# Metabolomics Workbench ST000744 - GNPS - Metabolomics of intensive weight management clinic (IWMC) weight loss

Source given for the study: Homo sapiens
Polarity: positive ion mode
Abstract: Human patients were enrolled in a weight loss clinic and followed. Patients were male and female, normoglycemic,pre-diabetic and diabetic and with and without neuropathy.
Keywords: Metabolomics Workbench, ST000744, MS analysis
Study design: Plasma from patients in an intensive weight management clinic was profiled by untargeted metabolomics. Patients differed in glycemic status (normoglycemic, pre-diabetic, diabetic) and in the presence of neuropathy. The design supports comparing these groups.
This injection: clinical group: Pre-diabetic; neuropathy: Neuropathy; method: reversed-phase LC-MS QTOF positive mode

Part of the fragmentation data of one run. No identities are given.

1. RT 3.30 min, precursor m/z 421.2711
strong (>30%): 421.2680 169.0261
medium (5-30%): 361.1497 403.3540 112.9995 385.2961 301.1397 257.0016 338.9730 339.1974

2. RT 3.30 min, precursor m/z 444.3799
strong (>30%): 444.3799 324.2315 59.0626
medium (5-30%): 377.3290 409.3583 427.3565 384.2711 185.1153 323.2243 427.3880

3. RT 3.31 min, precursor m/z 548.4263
strong (>30%): 548.4283 531.2719 531.4404
medium (5-30%): 539.9136 119.0850 279.2321 397.2028 251.2018 263.1291 173.1546

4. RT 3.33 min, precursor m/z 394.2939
strong (>30%): 394.2993
medium (5-30%): 151.0272 149.0226 377.3253 150.0264 152.0319 281.1552 359.1918 281.1730 169.0357

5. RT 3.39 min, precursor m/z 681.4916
strong (>30%): 681.4931
medium (5-30%): 672.9777 664.4536
weak (<5%): 607.2695 608.3926 133.0835 177.1107 673.4629 673.5009 89.0610

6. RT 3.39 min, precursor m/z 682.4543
strong (>30%): 665.3393 531.2766
medium (5-30%): 59.0630 119.0874 637.3493 133.0636 237.1606 411.1884 279.1297 397.2179

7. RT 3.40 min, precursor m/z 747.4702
strong (>30%): 618.3199 747.4782 674.3841 562.2546 506.1914
medium (5-30%): 730.4420 276.0974 438.1989 600.3066 400.1532

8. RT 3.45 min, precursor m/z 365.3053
strong (>30%): 365.3089
medium (5-30%): 320.3015 347.2739 279.1644 149.0216 330.2537 260.9648
weak (<5%): 320.2916 282.1318 244.9776

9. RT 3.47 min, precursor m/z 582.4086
strong (>30%): 582.4058 565.2474
medium (5-30%): 509.1881
weak (<5%): 564.3943 490.3339 453.1245 279.1136 429.3145 302.1535 565.5015

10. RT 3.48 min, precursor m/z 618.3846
strong (>30%): 618.3801
medium (5-30%): 88.1130 601.4806
weak (<5%): 455.3736 531.2760 506.1909 562.2548 320.2705 387.2664 616.4259

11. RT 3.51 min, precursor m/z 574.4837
strong (>30%): 574.4760 279.1584 557.4570 149.0226 205.0842
medium (5-30%): 277.2127 279.2315 539.4471
weak (<5%): 521.4406 473.3562

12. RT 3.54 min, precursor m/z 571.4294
strong (>30%): 571.4307
medium (5-30%): 562.9193 413.2591
weak (<5%): 133.0850 413.2827 89.0603 547.3578 436.7652 353.2220 177.1100

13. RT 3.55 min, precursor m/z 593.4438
strong (>30%): 593.4421
medium (5-30%): 584.9266
weak (<5%): 585.4277 133.0866 558.4629 89.0610 576.3549 177.1118 341.3398 576.4666

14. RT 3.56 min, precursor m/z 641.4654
strong (>30%): 641.4633
medium (5-30%): 583.4170
weak (<5%): 582.3846 59.0619 448.3933 565.4191 361.2319 413.2791 458.3920 301.1436

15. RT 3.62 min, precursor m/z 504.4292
strong (>30%): 428.3645 504.4280 446.3753
medium (5-30%): 469.3522 165.0907
weak (<5%): 391.2830 149.0237 59.0625

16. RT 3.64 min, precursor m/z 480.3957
strong (>30%): 480.3945 88.1126
medium (5-30%): 89.1146 167.9925 463.3781 462.2469 445.3756
weak (<5%): 439.2282 392.2824 462.4157

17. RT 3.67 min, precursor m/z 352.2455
strong (>30%): 74.0975 352.2492
medium (5-30%): 149.0204 335.2854 270.2744

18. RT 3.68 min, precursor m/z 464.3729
strong (>30%): 447.2841 464.3759 423.3198 74.0974
medium (5-30%): 165.0905 429.3719 181.0250 447.3907
weak (<5%): 447.3759

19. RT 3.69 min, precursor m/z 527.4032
strong (>30%): 527.4020 518.8895
medium (5-30%): 519.3959 133.0842 89.0598
weak (<5%): 510.3716 384.2298 177.1134 503.3116 221.1436

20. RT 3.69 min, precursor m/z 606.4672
strong (>30%): 606.4679
medium (5-30%): 597.9515 173.1526
weak (<5%): 59.0508 115.1118 231.1935 405.3220 233.1742 604.5420 289.2383

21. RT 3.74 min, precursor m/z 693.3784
strong (>30%): 693.3873 414.2685
medium (5-30%): 415.2723 413.2667 301.1387 302.1459 303.1465
weak (<5%): 59.0617 633.4301 347.2458

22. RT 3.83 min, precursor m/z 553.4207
strong (>30%): 553.4156
medium (5-30%): 517.4656 489.4891
weak (<5%): 163.1264 59.0634 536.4753 477.2468 535.4915 255.2452 493.2442

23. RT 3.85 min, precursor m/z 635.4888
strong (>30%): 635.4890
medium (5-30%): 626.9745 173.1532
weak (<5%): 59.0503 627.4767 231.1955 115.1115 233.1758 175.1332 117.0900

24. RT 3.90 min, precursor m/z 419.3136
strong (>30%): 419.3174 149.0216
medium (5-30%): 293.1734 127.1471 71.0875 85.1012 275.1611
weak (<5%): 167.0378 384.3423 384.2675

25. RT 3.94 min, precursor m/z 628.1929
strong (>30%): 371.1001 628.1958 355.0711
medium (5-30%): 445.1214 223.0621 267.0000 281.0515 611.2917 341.0180 350.3478

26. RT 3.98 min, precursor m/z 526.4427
strong (>30%): 526.4464 88.1132
medium (5-30%): 509.4707 509.4175 491.4465 473.4325 413.2596
weak (<5%): 477.3900 413.2436 509.4454

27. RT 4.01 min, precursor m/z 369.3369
strong (>30%): 369.3419 324.3233 266.9778
medium (5-30%): 301.1376 88.1129 85.0660 164.9590 128.9499 266.9910 267.2686

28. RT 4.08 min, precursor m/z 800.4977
strong (>30%): 800.4960
medium (5-30%): 392.2879 393.2892 391.2808
weak (<5%): 149.0244 59.0617 391.2995 167.0363 150.0256 279.1627

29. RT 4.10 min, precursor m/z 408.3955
strong (>30%): 149.0228 391.2838
medium (5-30%): 167.0326 279.1591
weak (<5%): 261.1493

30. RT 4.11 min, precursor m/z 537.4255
strong (>30%): 537.4282
medium (5-30%): 59.0617
weak (<5%): 477.2394 477.3192 281.0539 519.4688 282.0573 463.3802 477.2905 291.2527

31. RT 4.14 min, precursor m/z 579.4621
strong (>30%): 301.1393 579.4552
medium (5-30%): 562.4862 561.4872 544.4850

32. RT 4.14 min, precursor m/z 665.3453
strong (>30%): 665.3462
medium (5-30%): 237.1622 119.0837 411.1799 279.1312 413.1882 429.1909 133.0629 603.4355 441.2039

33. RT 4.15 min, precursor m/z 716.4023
strong (>30%): 716.4006 699.3704 565.3035
medium (5-30%): 119.0850 699.5048 431.2351 285.1642 563.2804 563.3056
weak (<5%): 539.2830

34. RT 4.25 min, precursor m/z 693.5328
strong (>30%): 693.5308
medium (5-30%): 414.2720 415.2715 413.2702 685.0161 173.1536
weak (<5%): 301.1404 302.1455 303.1492 231.1932

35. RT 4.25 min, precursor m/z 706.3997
strong (>30%): 706.4010
medium (5-30%): 88.1128 689.4711
weak (<5%): 648.5303 184.0734 427.2826 428.2945 688.5273 648.4935 671.4434

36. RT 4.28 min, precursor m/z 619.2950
strong (>30%): 619.2980
medium (5-30%): 589.2830 563.2383
weak (<5%): 533.2271 339.2631 617.3252 117.0105 305.0982 617.5197 417.2146

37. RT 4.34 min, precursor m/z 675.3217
strong (>30%): 675.3190
medium (5-30%): 397.2888 285.1675
weak (<5%): 184.0742 658.5385 615.4180 617.1828 616.1863 285.1258 615.1854

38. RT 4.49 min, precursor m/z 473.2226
strong (>30%): 417.1591 473.2212
medium (5-30%): 361.0952 147.0196
weak (<5%): 305.0332 165.0303 229.0018 147.1163

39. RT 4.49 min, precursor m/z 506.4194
strong (>30%): 506.4169 88.1122 489.2203 377.0913
medium (5-30%): 433.1571 489.3039 488.4296 321.0159 471.2463
weak (<5%): 116.1415

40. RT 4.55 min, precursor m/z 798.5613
strong (>30%): 391.2830 798.5699
medium (5-30%): 149.0217 279.1555 184.0725 780.5474 780.5742
weak (<5%): 167.0321 261.1479

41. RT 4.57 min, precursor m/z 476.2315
strong (>30%): 417.1593 476.2313 420.1679
medium (5-30%): 419.1667 418.1667 459.2628 361.0979 459.2991 336.1751 335.1701

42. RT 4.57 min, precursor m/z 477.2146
strong (>30%): 417.1606 335.1777 361.0984
medium (5-30%): 279.1149 271.2065 305.0333 223.0513 215.1421 477.2193
weak (<5%): 243.1731

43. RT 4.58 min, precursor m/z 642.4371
strong (>30%): 625.4095 642.4352 505.3522
medium (5-30%): 625.3212 385.2953 487.3456 119.0844 239.2363
weak (<5%): 513.1974 512.1926

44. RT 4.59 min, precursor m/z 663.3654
strong (>30%): 663.3723
medium (5-30%): 622.3217 605.3317 184.0735
weak (<5%): 185.0773 605.3116 59.0639 509.1886 643.2962 565.2486

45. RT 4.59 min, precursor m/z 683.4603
strong (>30%): 623.3196 683.4645
medium (5-30%): 622.3129 567.2570 511.1926 510.1927
weak (<5%): 566.2515 621.3101 59.0629

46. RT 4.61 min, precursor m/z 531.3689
strong (>30%): 531.3732
medium (5-30%): 59.0626 514.4586
weak (<5%): 432.3541 513.3899 119.0814

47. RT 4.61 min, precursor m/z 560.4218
strong (>30%): 560.4233
medium (5-30%): 88.1110 524.4419
weak (<5%): 543.4382 543.3302 525.4347

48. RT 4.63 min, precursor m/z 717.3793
strong (>30%): 717.3804 184.0724
medium (5-30%): 97.0772
weak (<5%): 659.2644 621.3081

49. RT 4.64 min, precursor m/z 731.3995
strong (>30%): 731.3918 111.0912
medium (5-30%): 184.0729 414.3024
weak (<5%): 463.3269 621.3008 714.5667 590.4349 111.0568 643.3155

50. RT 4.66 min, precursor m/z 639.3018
strong (>30%): 622.3128 566.2504
medium (5-30%): 510.1882 509.1848 565.2478 336.1808 454.1263 621.3109 335.1773 280.1175

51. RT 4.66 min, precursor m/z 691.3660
strong (>30%): 691.3614
medium (5-30%): 71.0620
weak (<5%): 184.0722 413.2784 301.1417 661.3876 640.7852 263.1451 689.1378 282.2805

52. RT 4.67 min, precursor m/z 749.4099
strong (>30%): 749.4016 129.1016
medium (5-30%): 184.0737 643.3101 87.0560 643.2833
weak (<5%): 621.2998 129.0538 621.3240 689.4028

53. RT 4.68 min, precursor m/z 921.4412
strong (>30%): 643.2906 921.4468
medium (5-30%): 301.1397

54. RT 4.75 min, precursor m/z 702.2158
strong (>30%): 702.2190 644.3009 371.1008 355.0703
medium (5-30%): 643.2943 445.1207 429.0876 184.0726 341.0195 281.0503

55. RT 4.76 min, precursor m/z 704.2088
strong (>30%): 644.2960 704.2151
medium (5-30%): 447.1220 431.0897 373.1009 371.0962 357.0703 643.2922 669.1734 355.0763

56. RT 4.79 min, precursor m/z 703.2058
strong (>30%): 643.2930 703.2155
medium (5-30%): 184.0724 645.2998 372.0989 371.1027 446.1228 356.0687
weak (<5%): 430.0941 355.0677

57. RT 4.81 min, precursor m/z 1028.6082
strong (>30%): 621.3098 638.3360
medium (5-30%): 1028.6176 391.2838 565.2462
weak (<5%): 509.1842

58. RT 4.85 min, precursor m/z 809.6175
strong (>30%): 809.6104
weak (<5%): 173.1518 184.0716 792.5217 231.1963 801.0889 749.2742 233.1756 413.2640 59.0518

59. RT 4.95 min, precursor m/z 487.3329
strong (>30%): 487.3359 375.2068
medium (5-30%): 319.1501 431.2669 431.2857 263.0904 417.1590
weak (<5%): 301.1810 301.1271 88.1130

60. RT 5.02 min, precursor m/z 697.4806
strong (>30%): 638.4533 514.4601
